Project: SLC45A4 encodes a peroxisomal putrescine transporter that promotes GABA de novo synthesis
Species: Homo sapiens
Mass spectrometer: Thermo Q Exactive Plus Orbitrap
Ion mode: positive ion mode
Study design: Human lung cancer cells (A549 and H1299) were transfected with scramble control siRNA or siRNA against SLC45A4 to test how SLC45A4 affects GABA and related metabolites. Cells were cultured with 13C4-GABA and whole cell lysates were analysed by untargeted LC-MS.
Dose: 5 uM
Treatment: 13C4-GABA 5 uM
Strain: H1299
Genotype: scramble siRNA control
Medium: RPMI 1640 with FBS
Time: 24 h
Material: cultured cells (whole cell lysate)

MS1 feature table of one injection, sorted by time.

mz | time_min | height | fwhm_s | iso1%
711.944 | 6.54 | 9.6e4 | 2 | -
850.439 | 6.54 | 1.6e5 | 3 | -
727.934 | 6.54 | 1.5e5 | 2 | -
534.974 | 6.54 | 1.3e5 | 1 | -
271.980 | 6.54 | 1.3e5 | 4 | -
591.995 | 6.54 | 1.1e5 | 3 | -
754.998 | 6.55 | 2.7e5 | 13 | -
669.959 | 6.55 | 1.5e5 | 2 | -
932.442 | 6.55 | 1.2e5 | 3 | -
592.937 | 6.55 | 1.2e5 | 3 | -
984.921 | 6.55 | 1.0e5 | 3 | -
187.075 | 6.55 | 2.3e5 | 4 | -
920.462 | 6.55 | 1.7e5 | 2 | -
420.993 | 6.55 | 1.6e5 | 9 | -
449.981 | 6.55 | 1.2e5 | 4 | -
819.469 | 6.55 | 1.2e5 | 3 | -
330.968 | 6.55 | 8.8e4 | 6 | -
580.972 | 6.56 | 2.8e5 | 5 | -
657.017 | 6.56 | 2.6e5 | 12 | -
715.955 | 6.56 | 2.0e5 | 3 | -
768.437 | 6.56 | 1.8e5 | 3 | -
912.950 | 6.56 | 1.5e5 | 2 | -
795.508 | 6.56 | 1.4e5 | 5 | -
575.975 | 6.56 | 2.3e5 | 8 | -
132.003 | 6.56 | 2.1e5 | 10 | -
269.136 | 6.56 | 2.1e5 | 3 | -
509.993 | 6.56 | 2.0e5 | 17 | -
190.002 | 6.56 | 1.5e5 | 12 | -
643.485 | 6.57 | 2.8e5 | 7 | 71
502.971 | 6.57 | 2.6e5 | 15 | -
990.482 | 6.57 | 2.2e5 | 7 | -
625.984 | 6.57 | 1.8e5 | 5 | -
502.995 | 6.57 | 1.3e5 | 4 | -
495.010 | 6.57 | 9.8e4 | 5 | -
877.011 | 6.57 | 2.8e5 | 5 | -
635.002 | 6.57 | 1.9e5 | 5 | -
966.521 | 6.57 | 1.7e5 | 7 | -
304.007 | 6.57 | 1.3e5 | 1 | -
982.974 | 6.57 | 1.2e5 | 2 | -
856.001 | 6.58 | 2.9e5 | 6 | -
684.486 | 6.58 | 2.1e5 | 7 | -
970.992 | 6.58 | 1.9e5 | 7 | -
163.075 | 6.58 | 1.9e5 | 5 | -
576.959 | 6.58 | 1.7e5 | 4 | -
786.985 | 6.58 | 1.6e5 | 3 | -
75.070 | 6.58 | 1.3e5 | 12 | -
76.480 | 6.58 | 8.2e4 | 3 | -
900.971 | 6.58 | 2.6e5 | 5 | -
748.002 | 6.58 | 2.3e5 | 7 | -
929.991 | 6.58 | 2.3e5 | 4 | -
737.468 | 6.58 | 1.8e5 | 5 | -
807.490 | 6.58 | 1.7e5 | 6 | -
830.949 | 6.58 | 1.6e5 | 2 | -
919.004 | 6.58 | 1.6e5 | 12 | -
478.979 | 6.58 | 1.5e5 | 4 | -
672.505 | 6.59 | 2.6e5 | 4 | -
458.969 | 6.59 | 2.2e5 | 14 | -
713.507 | 6.59 | 2.0e5 | 6 | -
837.001 | 6.59 | 1.9e5 | 13 | -
728.985 | 6.59 | 1.7e5 | 9 | -
745.611 | 6.59 | 1.7e5 | 11 | -
532.462 | 6.59 | 1.2e5 | 4 | -
836.008 | 6.59 | 2.6e5 | 4 | -
978.502 | 6.59 | 2.2e5 | 6 | 97
725.487 | 6.59 | 2.2e5 | 7 | -
920.462 | 6.59 | 2.1e5 | 6 | -
392.347 | 6.59 | 7.6e4 | 2 | -
256.987 | 6.60 | 3.0e5 | 6 | -
680.990 | 6.60 | 2.9e5 | 5 | -
927.024 | 6.60 | 2.8e5 | 6 | -
227.125 | 6.60 | 2.6e5 | 10 | -
123.003 | 6.60 | 2.5e5 | 5 | -
754.508 | 6.60 | 2.3e5 | 6 | -
830.004 | 6.60 | 1.8e5 | 8 | -
739.020 | 6.60 | 1.8e5 | 9 | -
404.973 | 6.60 | 1.7e5 | 7 | -
193.130 | 6.60 | 1.5e5 | 15 | -
520.481 | 6.60 | 2.9e5 | 5 | -
838.458 | 6.60 | 2.9e5 | 8 | -
605.981 | 6.60 | 2.8e5 | 7 | -
766.488 | 6.60 | 2.1e5 | 5 | -
748.946 | 6.61 | 2.0e5 | 13 | -
179.063 | 6.61 | 1.4e5 | 2 | -
941.973 | 6.61 | 1.3e5 | 10 | -
599.993 | 6.61 | 1.3e5 | 12 | -
535.958 | 6.61 | 1.2e5 | 3 | -
925.521 | 6.61 | 2.7e5 | 6 | -
173.983 | 6.61 | 2.2e5 | 9 | -
848.490 | 6.61 | 1.6e5 | 5 | -
727.936 | 6.61 | 1.4e5 | 3 | -
912.951 | 6.61 | 1.2e5 | 3 | -
486.974 | 6.61 | 1.2e5 | 5 | -
871.949 | 6.62 | 1.8e5 | 2 | -
591.995 | 6.62 | 1.3e5 | 11 | -
556.510 | 6.62 | 2.4e5 | 6 | -
826.979 | 6.62 | 2.3e5 | 5 | -
518.013 | 6.62 | 2.3e5 | 9 | -
789.948 | 6.62 | 2.2e5 | 13 | -
244.954 | 6.62 | 1.6e5 | 4 | -
498.971 | 6.62 | 1.6e5 | 10 | -
